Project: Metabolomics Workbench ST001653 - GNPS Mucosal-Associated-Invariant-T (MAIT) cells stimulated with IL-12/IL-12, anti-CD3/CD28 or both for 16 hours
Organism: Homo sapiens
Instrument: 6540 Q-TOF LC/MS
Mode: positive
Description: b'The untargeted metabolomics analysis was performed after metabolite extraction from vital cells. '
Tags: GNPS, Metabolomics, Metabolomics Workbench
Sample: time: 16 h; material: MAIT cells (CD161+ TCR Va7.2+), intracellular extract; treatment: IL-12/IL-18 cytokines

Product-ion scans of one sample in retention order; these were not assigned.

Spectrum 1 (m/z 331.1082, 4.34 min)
(80.9459;181);(86.0943;461)
(86.1183;59);(130.0492;1000)
(136.0010;145);(165.0655;231)
(178.0695;584);(241.9772;270)
(249.8617;891);(249.9318;67)
(273.8225;271);(275.2960;174)
(275.7054;79);(286.9309;710)
(286.9762;49);(313.2285;91)
(313.2413;48)

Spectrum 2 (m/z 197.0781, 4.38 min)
(69.0773;57);(73.9427;147)
(79.9446;219);(96.9603;1000)
(113.9627;292);(120.9520;805)
(126.1017;103);(137.0756;416)
(138.0791;349);(138.9192;286)
(142.9718;41);(150.9622;223)
(158.9266;310);(171.0605;191)
(181.0400;219)

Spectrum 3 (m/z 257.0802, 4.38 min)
(84.9580;512);(96.9955;1000)
(97.0373;66);(97.0648;519)
(105.0945;394);(140.8684;303)
(141.1653;86);(169.0162;981)
(169.0721;88);(173.0578;74)
(186.8571;498);(246.2869;90)

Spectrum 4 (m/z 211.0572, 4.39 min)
(82.0115;365);(92.9663;592)
(96.9596;542);(108.9595;165)
(113.9605;1000);(114.0212;61)
(114.0805;46);(122.9674;438)
(130.8450;96);(131.9046;724)
(135.0416;429);(138.9644;738)
(146.9566;134);(155.0725;112)
(172.8573;283)

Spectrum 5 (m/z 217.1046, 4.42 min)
(64.9261;491);(67.0509;127)
(74.9302;127);(80.9484;83)
(95.0816;646);(111.0419;356)
(123.0270;1000);(123.0709;40)
(127.0329;232);(128.1651;153)
(132.9391;310);(136.9300;302)
(136.9865;208);(137.1761;58)
(140.9423;128);(148.0222;306)
(172.8608;470);(198.9265;338)

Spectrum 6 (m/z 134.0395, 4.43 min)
(60.9856;1000);(77.0390;533)
(79.0357;189);(79.9432;325)
(92.8989;408);(109.0126;166)
(118.9201;176)

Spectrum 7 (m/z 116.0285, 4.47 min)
(60.9868;628);(72.9358;841)
(72.9846;795);(75.0012;1000)
(75.0418;42);(77.9417;325)
(85.9354;453);(85.9702;41)
(92.0477;742);(110.9482;82)

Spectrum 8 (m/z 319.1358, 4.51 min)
(86.0950;236);(96.9588;131)
(109.9494;26);(127.0273;64)
(176.8328;344);(223.8518;102)
(234.8890;32);(236.8318;385)
(246.0813;92);(319.1329;1000)

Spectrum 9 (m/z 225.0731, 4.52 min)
(70.0646;848);(70.0915;62)
(97.9418;1000);(111.8632;88)
(111.9652;199);(114.1438;71)
(117.1405;99);(126.0524;687)
(126.0826;77);(127.1311;80)
(134.0984;520);(134.1306;44)
(139.9705;428);(153.9908;289)
(157.2057;297)

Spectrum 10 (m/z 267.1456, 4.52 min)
(97.9676;441);(97.9950;54)
(100.9903;663);(101.0217;42)
(113.9597;444);(122.0610;715)
(164.9957;845);(165.0190;410)
(165.0481;47);(172.9739;747)
(180.0951;694);(180.1086;286)
(180.1313;83);(204.9011;140)
(208.1055;1000);(208.1649;47)
(218.9334;130);(227.8684;229)
(248.7871;301)

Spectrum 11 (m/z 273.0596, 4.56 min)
(75.0424;1000);(75.0688;85)
(80.9462;352);(96.9929;346)
(106.0837;416);(153.0574;604)
(159.0252;591);(159.0732;62)
(159.8684;62);(161.8026;203)
(185.0504;610);(185.2391;177)
(199.7764;197);(208.8497;583)

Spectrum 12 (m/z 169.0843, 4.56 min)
(71.9315;407);(71.9665;44)
(72.9357;322);(86.0993;47)
(89.9381;580);(89.9572;94)
(94.9624;426);(96.0798;359)
(104.9577;1000);(109.0615;160)
(120.9535;383);(122.9675;786)
(127.9357;279);(131.0655;63)
(135.0442;301);(138.9650;117)

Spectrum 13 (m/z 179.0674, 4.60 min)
(60.9871;67);(95.9724;788)
(98.8968;161);(100.0246;54)
(100.9324;919);(112.9716;162)
(120.9537;1000);(121.0127;60)
(121.0936;81);(121.8759;224)
(138.9640;525);(139.9336;221)
(148.1527;68);(148.9055;138)
(151.9234;144);(164.9236;426)

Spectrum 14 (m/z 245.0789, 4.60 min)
(68.9814;267);(76.9265;592)
(76.9646;52);(76.9840;292)
(86.9058;687);(118.0206;139)
(123.0790;188);(136.0578;173)
(143.9943;189);(144.9142;305)
(146.9148;195);(160.9082;64)
(162.8155;82);(162.9027;1000)
(162.9393;87);(162.9603;63)
(172.8616;277);(198.9298;241)

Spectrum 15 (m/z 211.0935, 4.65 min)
(64.0135;414);(72.9364;673)
(92.9635;271);(103.9098;235)
(105.0344;707);(108.9631;113)
(110.0592;461);(110.9520;798)
(110.9990;53);(113.9621;360)
(138.9631;667);(153.9774;1000)
(195.0558;275);(196.1333;202)

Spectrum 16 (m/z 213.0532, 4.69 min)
(92.9664;1000);(96.9597;84)
(104.9088;48);(117.0664;83)
(119.0494;149);(121.9908;66)
(131.9282;155);(138.9371;175)
(168.1021;116)

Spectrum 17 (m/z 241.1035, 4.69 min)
(74.9305;252);(75.0477;54)
(110.0950;138);(126.9689;308)
(139.1389;43);(144.9917;1000)
(162.0177;253);(172.8624;172)
(224.1224;91)

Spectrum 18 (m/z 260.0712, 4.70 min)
(84.9591;417);(85.0535;203)
(97.0668;74);(110.9730;438)
(111.8914;604);(112.9930;66)
(113.8693;145);(117.9554;698)
(118.0197;124);(132.9869;63)
(137.0659;458);(177.0639;1000)
(177.1208;60);(177.1879;81)
(182.0047;509);(182.9360;160)
(190.0534;701);(190.1136;83)
(201.1848;148);(215.8655;142)
(243.0478;322);(260.0699;149)

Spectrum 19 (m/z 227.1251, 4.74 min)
(66.0194;507);(66.0620;32)
(72.9374;116);(82.9437;424)
(97.0274;295);(107.9630;130)
(113.0796;117);(124.0938;41)
(125.1004;76);(130.0108;637)
(146.9146;140);(152.0015;85)
(154.0862;344);(167.8726;315)
(227.1235;1000)

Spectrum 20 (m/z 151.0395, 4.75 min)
(68.9653;171);(68.9820;1000)
(84.9390;127)

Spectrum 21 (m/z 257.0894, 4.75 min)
(84.9106;951);(84.9251;185)
(84.9442;244);(112.0065;525)
(112.9904;549);(129.8825;1000)
(164.8715;644);(173.8689;438)
(186.9074;972);(197.8931;1000)
(197.9288;130);(199.9259;368)
(203.0896;984);(211.8691;156)
(222.9073;81);(236.0322;78)

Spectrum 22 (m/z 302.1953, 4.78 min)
(67.0990;111);(78.9016;91)
(96.9597;518);(116.9307;158)
(153.0204;663);(153.0755;42)
(159.8113;86);(162.0720;935)
(162.0976;179);(184.9748;295)
(185.0643;61);(200.8661;510)
(200.9078;42);(202.1024;221)
(216.8297;261);(242.2771;306)
(267.8371;672);(302.1951;1000)

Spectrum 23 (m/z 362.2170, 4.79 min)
(100.8927;52);(116.0680;488)
(144.0663;757);(185.0533;242)
(188.0582;375);(194.8597;582)
(197.8734;609);(205.0849;260)
(225.8353;164);(229.0813;101)
(248.9374;371);(262.1308;122)
(270.8599;140);(272.1113;56)
(288.3065;1000);(288.3577;116)
(323.2221;400);(350.7807;213)

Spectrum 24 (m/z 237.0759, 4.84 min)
(84.9579;595);(90.9465;448)
(92.9005;770);(107.0145;345)
(111.9097;129);(137.0267;1000)
(142.9560;408);(175.9169;508)
(209.1710;209);(224.8390;420)

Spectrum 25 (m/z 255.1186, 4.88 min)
(71.0837;456);(109.9830;515)
(110.0006;93);(110.0918;75)
(137.9630;1000);(138.0029;77)
(138.9975;437);(157.1223;182)
(180.8601;354);(201.2288;43)
(220.8811;919);(220.9455;41)
(244.8683;47);(255.1148;321)

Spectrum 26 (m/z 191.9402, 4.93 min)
(77.0928;104);(107.0471;489)
(130.0856;537);(130.1275;73)
(132.9029;582);(134.0809;365)
(139.0067;896);(152.9028;831)
(158.8246;108);(175.9172;1000)
(175.9439;172);(175.9719;51)

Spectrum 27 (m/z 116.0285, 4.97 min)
(60.9852;452);(71.9506;230)
(74.9314;1000);(74.9693;48)
(75.0027;684);(75.0326;41)
(75.1019;65);(90.9011;348)
(91.0534;176)

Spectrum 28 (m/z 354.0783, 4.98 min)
(84.0432;1000);(122.0074;954)
(122.0392;67);(122.0598;67)
(130.9772;74);(174.8522;90)
(175.9050;76);(177.0304;124)
(222.2467;99);(256.7759;484)
(284.8570;78);(319.7773;231)
(338.8776;889)

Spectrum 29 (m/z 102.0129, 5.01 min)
(60.9495;181);(60.9861;1000)
(62.9811;288);(66.9873;98)
(72.9379;79);(78.9973;64)

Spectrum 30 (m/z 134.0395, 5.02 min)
(60.9862;1000);(62.9809;79)
(75.0015;456);(79.0536;227)
(79.9419;90);(86.0170;113)
(94.0377;140);(94.9017;147)
(119.0357;224)

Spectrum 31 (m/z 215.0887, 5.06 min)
(69.0684;1000);(69.0935;90)
(100.9912;285);(101.0609;802)
(123.9076;242);(140.9382;339)
(151.8654;649);(156.9279;375)
(157.9632;105);(174.9651;725)
(175.0037;91);(180.9187;333)

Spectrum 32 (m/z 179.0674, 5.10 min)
(74.9272;72);(83.0883;111)
(91.0524;81);(95.0701;160)
(95.9729;866);(96.0153;43)
(96.9696;196);(97.9673;281)
(118.9185;224);(120.9530;1000)
(123.0464;51);(124.1112;385)
(133.9086;79);(138.9625;49)

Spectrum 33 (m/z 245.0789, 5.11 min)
(76.9641;1000);(76.9909;96)
(77.0103;40);(88.0382;494)
(127.0583;652);(130.8851;108)
(150.0864;227);(152.8560;174)
(152.8733;40);(156.8672;749)
(162.8853;567);(170.9122;493)
(179.9768;774);(198.8284;543)
(203.9242;247);(206.9150;834)
(206.9472;458);(228.1229;611)

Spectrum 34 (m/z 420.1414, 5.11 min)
(80.9463;416);(83.0482;475)
(85.0100;783);(127.0201;705)
(127.0416;114);(128.0002;502)
(131.0504;429);(139.0203;500)
(144.0452;426);(170.0644;287)
(188.0705;496);(249.1875;135)
(255.0733;269);(256.0795;542)
(273.0839;365);(273.2711;1000)
(273.3113;134);(294.8212;178)
(327.0070;130);(327.0989;509)
(345.1053;663);(403.1187;820)

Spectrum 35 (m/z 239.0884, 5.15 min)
(84.9581;415);(98.9867;321)
(108.0786;347);(112.9695;339)
(130.0865;255);(152.0505;384)
(152.8991;18);(156.8654;361)
(162.0191;101);(162.1906;29)
(169.8980;369);(195.1060;18)
(197.9249;390);(197.9541;83)
(208.1228;320);(221.0762;181)
(225.1580;238);(234.7502;121)
(239.0889;1000)

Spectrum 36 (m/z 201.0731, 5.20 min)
(84.0825;498);(84.9587;315)
(85.0622;541);(85.0810;113)
(96.9617;74);(102.0893;1000)
(104.9602;166);(113.9633;472)
(114.9638;162);(119.9372;226)
(127.9334;610);(130.9016;201)
(136.9801;161);(146.8134;80)
(162.9004;53);(187.9616;142)

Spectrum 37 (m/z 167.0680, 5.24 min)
(72.0794;96);(81.9497;112)
(84.9590;1000);(96.9363;82)
(108.9765;42);(110.0966;127)
(122.0594;105)

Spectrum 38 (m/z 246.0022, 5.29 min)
(84.9576;693);(86.0960;576)
(96.9936;454);(111.1126;46)
(144.9163;691);(146.9914;589)
(160.9075;546);(160.9528;47)
(182.1525;1000);(188.9071;483)
(198.9299;251);(198.9511;63)
(199.0376;51);(204.0052;580)
(208.9917;209);(209.8814;233)

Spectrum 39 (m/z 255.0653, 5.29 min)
(84.9619;767);(85.0019;52)
(149.9848;78);(168.0030;337)
(168.0513;40);(198.9282;1000)
(207.8920;377)

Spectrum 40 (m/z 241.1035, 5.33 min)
(73.0751;148);(76.9273;1000)
(76.9646;63);(84.0793;557)
(111.0035;591);(121.8832;206)
(129.0712;342);(129.9898;650)
(151.0034;99);(157.0347;203)
(172.8619;807);(172.9009;59)
(184.8848;109);(202.8511;703)
(202.9093;43)

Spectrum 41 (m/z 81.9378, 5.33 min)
(65.9629;160);(80.1061;31)
(81.9363;1000)

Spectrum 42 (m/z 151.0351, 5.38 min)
(66.0175;414);(66.9331;82)
(68.9820;1000);(70.9781;90)
(91.0540;221);(91.0654;174)

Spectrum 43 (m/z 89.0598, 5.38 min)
(60.9575;76);(60.9852;214)
(61.0582;63);(81.9362;1000)
(83.9354;199)

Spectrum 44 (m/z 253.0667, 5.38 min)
(71.0476;1000);(71.0955;53)
(182.2058;45);(196.8987;359)
(209.0073;409);(243.0784;53)
(253.0654;228)

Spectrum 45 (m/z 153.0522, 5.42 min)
(67.9339;743);(67.9453;1000)
(67.9771;45);(70.9775;241)
(82.9803;507);(113.0176;196)
(137.0559;466)

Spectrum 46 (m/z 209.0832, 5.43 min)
(70.9585;512);(83.0475;274)
(84.9578;1000);(85.0042;48)
(92.9668;536);(92.9858;112)
(104.8760;141);(109.8984;81)
(120.0509;197);(120.9482;271)
(127.0685;90);(134.0595;710)
(149.9411;104);(150.9200;63)
(167.8562;502);(167.9201;153)
(177.9119;405);(177.9388;102)
(179.9887;585);(193.0799;258)
(203.0281;89)

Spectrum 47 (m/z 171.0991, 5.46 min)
(60.9863;147);(71.9285;78)
(72.9377;136);(74.0601;836)
(89.9403;217);(90.9024;418)
(90.9627;41);(91.0825;51)
(91.9035;358);(96.9602;1000)
(97.9663;512);(100.9316;234)
(101.9400;568);(102.1383;43)
(112.9554;307);(116.0164;123)
(120.9525;219);(122.9706;210)
(129.9328;282);(131.9290;566)

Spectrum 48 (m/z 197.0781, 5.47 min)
(74.9303;336);(84.9600;367)
(84.9688;161);(95.0478;885)
(96.9620;199);(97.1029;83)
(110.9580;49);(112.0877;69)
(123.1144;283);(136.0746;281)
(137.0099;432);(138.9860;296)
(146.1272;141);(152.9017;1000)
(152.9529;46);(156.9315;136)
(166.9558;286);(185.7838;53)
(194.0355;97)

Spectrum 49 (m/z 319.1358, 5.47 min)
(184.1587;162);(190.8640;117)
(192.9688;53);(272.0848;376)
(284.8694;118);(295.9859;94)
(319.1385;1000)

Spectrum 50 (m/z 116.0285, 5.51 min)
(60.0422;569);(70.0668;108)
(71.0676;346);(71.9281;372)
(72.9350;489);(72.9868;557)
(74.9325;841);(75.0035;1000)
(75.0386;110)

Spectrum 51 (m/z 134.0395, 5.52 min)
(60.9861;1000);(61.0088;54)
(67.9467;126);(70.0262;484)
(75.0009;354);(92.9022;583)
(112.9646;182);(118.9813;63)

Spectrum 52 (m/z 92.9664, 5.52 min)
(60.9854;1000);(61.0115;44)
(61.0231;59)

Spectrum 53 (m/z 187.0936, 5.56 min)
(60.0399;198);(60.9380;441)
(70.0272;1000);(70.0493;129)
(72.0795;831);(86.9421;334)
(88.0747;379);(90.9044;441)
(90.9236;89);(96.9976;603)
(100.9550;350);(100.9909;782)
(101.0151;138);(101.0431;84)
(101.9652;282);(102.9549;953)
(103.9107;234);(116.9258;878)
(148.9080;464);(152.9022;116)
(158.0616;395);(170.9865;151)

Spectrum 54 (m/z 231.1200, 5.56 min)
(81.0315;983);(86.0300;539)
(86.0551;60);(92.9656;288)
(93.0670;240);(110.0710;941)
(115.0069;506);(125.9623;765)
(125.9962;73);(127.0644;1000)
(127.1147;90);(151.1190;65)
(153.9365;123);(156.8988;430)
(169.0404;61);(182.9535;249)
(192.0104;482);(195.1057;77)
(199.0140;209);(205.8223;388)
(213.8420;621);(231.1197;523)

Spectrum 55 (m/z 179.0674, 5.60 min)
(70.9569;611);(84.9579;338)
(94.9600;343);(95.9722;699)
(98.9359;119);(104.0137;276)
(108.9850;184);(120.9532;1000)
(121.0913;243);(122.9412;331)
(133.9055;236);(135.0370;54)
(138.9630;231)

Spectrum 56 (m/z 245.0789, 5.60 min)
(82.9432;158);(100.9308;447)
(100.9431;497);(100.9707;61)
(137.0588;123);(144.9162;1000)
(145.1124;187);(160.8900;58)
(205.8811;353);(217.0944;60)
(227.8436;504);(227.8886;54)
(228.0985;143)

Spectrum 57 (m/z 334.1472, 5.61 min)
(84.0444;255);(84.0839;11)
(167.8484;15);(194.0284;30)
(208.0570;117);(214.9153;148)
(218.0114;97);(218.9299;58)
(223.8318;107);(223.8875;11)
(225.7999;87);(231.7584;14)
(238.8925;88);(260.0958;15)
(274.8842;67);(316.1283;40)
(316.1422;26);(334.1452;1000)

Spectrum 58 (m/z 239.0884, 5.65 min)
(65.8956;68);(74.9308;339)
(82.8729;102);(84.0817;591)
(84.9588;1000);(85.9606;64)
(88.1031;59);(96.9930;414)
(105.0092;76);(108.9231;216)
(125.0156;623);(133.0853;240)
(140.0322;440);(162.9010;247)
(162.9269;44);(168.0976;238)
(172.8588;521);(177.0195;90)
(195.0303;488)

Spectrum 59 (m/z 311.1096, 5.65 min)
(62.0588;886);(62.0922;70)
(80.0480;1000);(97.0652;413)
(97.9682;843);(137.9597;340)
(164.9362;885);(175.1093;374)
(182.8963;53);(186.1767;147)
(193.8356;341);(261.2585;154)
(267.0030;503);(267.0412;88)
(271.1302;216);(277.9144;387)
(285.7038;79);(286.0351;130)
(303.7981;190);(311.1065;813)

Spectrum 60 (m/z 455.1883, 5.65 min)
(80.9479;1000);(193.9813;128)
(193.9997;51);(229.0339;94)
(242.2397;106);(272.7894;393)
(345.8279;551);(371.4261;94)
(379.0939;75);(379.4259;82)
(386.4449;192);(398.8760;83)
(410.6972;517);(416.8959;167)

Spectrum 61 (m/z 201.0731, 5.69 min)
(62.0581;235);(62.9797;208)
(84.0787;289);(96.9597;392)
(97.0255;376);(100.9972;95)
(102.0905;1000);(122.0022;45)
(144.0117;172);(159.0829;180)

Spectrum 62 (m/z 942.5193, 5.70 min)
(80.9475;1000);(122.1022;148)
(179.0652;569);(179.0916;105)
(253.8163;120);(277.0389;130)
(307.9922;211);(337.2606;206)
(387.1578;106);(530.2985;385)
(540.3715;138);(583.9876;142)
(727.3339;99);(800.5154;293)
(855.3947;145);(857.7173;162)
(870.6291;150);(898.4570;206)
(906.6929;302);(908.4932;627)
(908.5901;78);(909.3630;132)

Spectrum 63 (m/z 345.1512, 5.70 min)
(90.9749;700);(133.9294;937)
(133.9840;48);(172.9333;629)
(189.0383;1000);(189.0755;112)
(189.1028;55);(214.0668;275)
(243.7524;213);(252.0874;620)
(272.9159;932);(276.0105;481)
(280.9611;761);(282.0089;268)
(289.0607;155);(341.9936;62)
